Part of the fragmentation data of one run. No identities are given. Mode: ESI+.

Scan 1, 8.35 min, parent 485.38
strong (>30%): 485.379
weak (<5%): 89.060

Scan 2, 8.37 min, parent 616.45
strong (>30%): 616.448
weak (<5%): 331.173 89.060 95.086 335.220 107.086 81.070

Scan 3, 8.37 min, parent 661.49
strong (>30%): 661.484
weak (<5%): 95.086

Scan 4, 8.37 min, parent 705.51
strong (>30%): 705.511
weak (<5%): 81.070 95.086 109.101

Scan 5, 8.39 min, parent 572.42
strong (>30%): 572.422
weak (<5%): 287.146 89.060 288.151

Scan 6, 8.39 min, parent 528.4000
strong (>30%): 528.395
weak (<5%): 63.971 243.121 89.060

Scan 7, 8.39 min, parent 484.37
strong (>30%): 484.369
weak (<5%): 63.884 89.060 199.094 81.070

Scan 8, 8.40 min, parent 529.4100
strong (>30%): 529.406
weak (<5%): 63.863

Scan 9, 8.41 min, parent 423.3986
strong (>30%): 109.101 95.086 123.117 121.101 69.070 81.070 107.086 135.117 149.133
medium (5-30%): 191.180 163.148 147.117 137.133 83.086 161.132 133.101 119.086 175.148 93.070 189.163 217.195 203.180 57.071 67.055 105.070 159.117 177.164 125.133

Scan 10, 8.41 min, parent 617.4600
strong (>30%): 617.459
weak (<5%): 81.070 95.086 107.086 109.102 93.070 121.102 319.226 335.220 67.055 69.071

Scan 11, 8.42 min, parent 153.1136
strong (>30%): 153.113 112.087 136.087
medium (5-30%): 111.092 110.072 95.061 70.066 111.080 85.077 68.050 109.076 97.076 69.045 71.061 122.071
weak (<5%): 126.103 59.061 113.108 72.081 72.045 83.061 58.066 56.050 124.087 137.108 84.056 135.092 94.065

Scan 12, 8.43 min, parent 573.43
strong (>30%): 573.433
weak (<5%): 95.086 287.148 81.070 66.089

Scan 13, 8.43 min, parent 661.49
strong (>30%): 661.486
weak (<5%): 81.071 95.086 109.102 123.117

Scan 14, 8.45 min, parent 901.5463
strong (>30%): 545.218 573.213
medium (5-30%): 499.213 546.221 529.223 501.229 527.208 574.217 517.222 605.241 555.205 311.294
weak (<5%): 486.204 69.070 500.222 528.210 530.226 518.230 471.220 473.187 502.235 514.200 623.249 563.233 561.246 516.216 95.086 81.070

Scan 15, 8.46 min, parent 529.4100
strong (>30%): 529.407
weak (<5%): 81.070 95.086

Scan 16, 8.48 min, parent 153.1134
strong (>30%): 153.113 112.087 136.087
medium (5-30%): 111.092 110.072 95.061 70.066 85.077 111.080 109.076 68.050 71.061 97.076 69.045 83.061
weak (<5%): 126.103 56.050 59.061 122.072 72.081 113.108 135.091 137.107 58.066 94.065 72.045 96.081 111.055

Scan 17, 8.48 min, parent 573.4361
strong (>30%): 573.433
weak (<5%): 89.060 95.086 81.070

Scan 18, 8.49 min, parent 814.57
strong (>30%): 535.270 536.273
medium (5-30%): 534.263 461.233 507.278 462.238 447.217
weak (<5%): 537.276 508.278 435.253 81.070 448.218 89.060 69.071

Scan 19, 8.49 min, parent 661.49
strong (>30%): 661.485
weak (<5%): 89.060 59.061 95.086 109.102 133.086

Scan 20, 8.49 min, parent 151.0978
strong (>30%): 151.098 111.079 110.072
medium (5-30%): 109.077 68.050 124.087 69.045 134.071 83.061 84.056 82.066 122.071 97.077
weak (<5%): 67.030 135.092 95.061 123.092 70.066 107.061 109.065 93.045 56.050 81.045 108.056 85.076 112.083 58.066 81.070

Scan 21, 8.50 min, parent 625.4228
strong (>30%): 279.135 283.167
medium (5-30%): 625.422 326.221 307.166 325.214 280.140 89.060
weak (<5%): 284.170 567.340 308.210 57.071 311.295 539.347 93.070

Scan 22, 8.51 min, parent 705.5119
strong (>30%): 705.511
weak (<5%): 95.086 89.060 81.070 121.102 109.102 159.117

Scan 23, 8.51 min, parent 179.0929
strong (>30%): 137.082
medium (5-30%): 56.014 95.061 97.040 179.093 136.087 110.072 138.103 97.077 120.056
weak (<5%): 162.102 161.082 68.050 96.056 138.086 112.087 69.045 139.098 109.076 137.107 83.061 122.072 111.092 138.066 70.066 121.076 161.133 124.087

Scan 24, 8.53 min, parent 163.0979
strong (>30%): 163.098 122.072 54.035 81.045 136.087
medium (5-30%): 95.061 121.064 121.076 123.079 113.964 97.076 120.056 140.082
weak (<5%): 146.072 107.086 82.053 68.050 110.071 121.101 83.061 80.037 107.061 109.076 108.056 98.072

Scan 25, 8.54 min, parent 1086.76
strong (>30%): 1086.756 1085.754

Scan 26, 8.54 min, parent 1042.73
strong (>30%): 1042.730 1041.727

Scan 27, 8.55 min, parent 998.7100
strong (>30%): 998.705 997.702

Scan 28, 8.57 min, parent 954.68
strong (>30%): 954.679 953.675

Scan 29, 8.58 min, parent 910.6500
strong (>30%): 910.652 909.649

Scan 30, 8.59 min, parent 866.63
strong (>30%): 866.626 865.622

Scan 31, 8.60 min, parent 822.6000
strong (>30%): 821.596 822.599

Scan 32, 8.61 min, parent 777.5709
strong (>30%): 777.570

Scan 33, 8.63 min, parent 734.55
strong (>30%): 733.544 734.547

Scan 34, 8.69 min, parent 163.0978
strong (>30%): 163.098 122.071 54.035 81.045 136.087
medium (5-30%): 95.061 121.064 123.080 121.076 113.964
weak (<5%): 146.071 97.076 140.082 82.053 64.082 120.056 107.061 68.050 109.076 83.061 107.086 110.071 80.037 93.070

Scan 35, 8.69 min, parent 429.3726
strong (>30%): 81.070 95.086 429.372 175.112 411.362 69.071 71.086 109.101 57.071 159.117 107.086 97.102 83.086
medium (5-30%): 157.101 123.117 135.117 111.117 121.101 147.117 311.294 145.101 85.102 165.091 133.101 149.133 163.112 93.070 393.352

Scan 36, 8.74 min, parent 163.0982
strong (>30%): 163.099 122.072 54.035 81.046 136.088
medium (5-30%): 95.061 121.064 113.965 140.083 123.080 121.077
weak (<5%): 97.077 146.072 82.054 120.056 68.051 110.072 80.038 98.072 83.061 107.087 56.051

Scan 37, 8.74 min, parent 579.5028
strong (>30%): 95.087 81.071 89.061 69.071 83.087 67.055 109.102 57.071 97.102 121.102 71.087 93.071 135.118 63.992 55.055 149.133 123.118
medium (5-30%): 107.087 133.102 147.118 85.102 161.134 79.055 119.086 111.118 133.087 175.149 163.149

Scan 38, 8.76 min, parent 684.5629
strong (>30%): 89.061 57.071
medium (5-30%): 71.086 133.087 85.102 73.066 87.045 69.071 97.102
weak (<5%): 83.086 117.092 177.113 90.064 81.071

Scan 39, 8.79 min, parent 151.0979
strong (>30%): 151.098 111.079 110.072
medium (5-30%): 109.077 124.087 68.050 134.071 69.045 83.061 82.066 67.030 84.056
weak (<5%): 97.076 122.071 107.061 135.092 93.045 123.092 70.066 95.061 56.050 81.045 108.056 94.066 59.061 112.083 85.077 68.033

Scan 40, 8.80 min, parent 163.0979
strong (>30%): 122.071 54.035 163.098 81.045 136.087
medium (5-30%): 95.061 113.964 121.064 123.080 140.082 121.076 146.071
weak (<5%): 120.056 82.053 97.076 72.938 107.061 68.050 110.072 107.086 56.050 131.974 83.061 82.048 55.038 123.092 98.072

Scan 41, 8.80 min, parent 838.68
strong (>30%): 838.690
weak (<5%): 553.408 554.413 85.077 95.086 81.071

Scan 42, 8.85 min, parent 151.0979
strong (>30%): 151.098 111.079 110.072
medium (5-30%): 109.076 124.087 69.045 68.050 134.071 83.061 67.030 84.056 122.071
weak (<5%): 123.092 82.066 97.076 95.061 95.086 135.091 93.045 81.045 56.050 58.066 107.061 68.033 85.076 112.083 70.066 59.061

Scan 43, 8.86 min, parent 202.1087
strong (>30%): 161.082
medium (5-30%): 202.109 120.056 162.088 93.045 179.093 134.072 79.030
weak (<5%): 121.064 175.098 119.061 68.050 159.117 145.101

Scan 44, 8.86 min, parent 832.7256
strong (>30%): 311.294
medium (5-30%): 312.298 89.060
weak (<5%): 71.086 85.102 133.086 81.070 95.086

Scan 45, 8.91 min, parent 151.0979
strong (>30%): 151.098 111.079 110.072
medium (5-30%): 109.076 124.087 68.050 134.071 69.045 83.061 67.030 84.056 82.066 122.072 97.076 135.092
weak (<5%): 95.061 123.092 64.082 81.045 56.050 107.061 70.066 68.033 93.045 59.061 58.066 94.066 112.083

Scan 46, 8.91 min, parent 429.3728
strong (>30%): 165.091
medium (5-30%): 57.071 71.086 163.112 191.107 177.091 205.122 149.096 95.086 81.070 85.102 166.094 164.083 175.111 109.101
weak (<5%): 83.086 69.070 219.137 311.294 133.101 159.117 173.133 189.128 97.101 201.127 123.117

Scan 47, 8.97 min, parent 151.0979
strong (>30%): 151.098 111.079 110.072
medium (5-30%): 109.076 124.087 68.050 134.071 69.045 83.061 84.056 82.066 135.092 67.030
weak (<5%): 97.076 122.071 95.061 123.092 81.045 93.045 107.061 70.066 58.066 94.065 68.033 59.061 64.076 56.050 85.076

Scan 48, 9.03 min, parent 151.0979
strong (>30%): 151.098 111.080 110.072
medium (5-30%): 124.087 109.077 134.071 68.050 69.045 83.061 84.056 67.030 110.084 82.066 97.077
weak (<5%): 122.071 135.092 95.061 56.050 64.071 123.092 107.061 81.045 93.045 68.033 94.066 70.066 58.066 59.061

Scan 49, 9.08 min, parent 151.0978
strong (>30%): 151.098 111.079 110.072
medium (5-30%): 124.087 109.077 68.050 134.071 69.045 83.061 84.056 67.030 110.084 135.092 82.066
weak (<5%): 97.077 95.061 123.092 122.071 107.061 93.045 68.033 81.045 58.066 70.066 94.066 59.061 56.050 133.077

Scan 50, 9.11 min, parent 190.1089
strong (>30%): 149.082 148.087 190.108 107.061
medium (5-30%): 80.050 150.090 108.056 173.083 67.030 122.072 163.098 110.072 66.034 81.045 147.066 111.079 109.076 124.087 136.087 150.103 95.061 68.050 167.006 123.067 108.064 121.076 174.102 132.056

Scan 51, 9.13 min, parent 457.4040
strong (>30%): 123.117
medium (5-30%): 141.127 81.070 109.102 124.120 95.086
weak (<5%): 121.102 147.117 83.086 149.133 135.117 177.164 69.070 107.086 133.101 161.132 127.112 175.148

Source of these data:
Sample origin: Euphorbiaceae
Acquired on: Q-Exactive Plus
Preparation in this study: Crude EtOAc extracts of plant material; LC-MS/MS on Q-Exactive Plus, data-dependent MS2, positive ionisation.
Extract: ethyl acetate
Method: Q-Exactive Plus, ddMS2, positive mode
Material: plant crude extract
Setting: New Caledonia
Data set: New Caledonian Euphorbiaceae part2
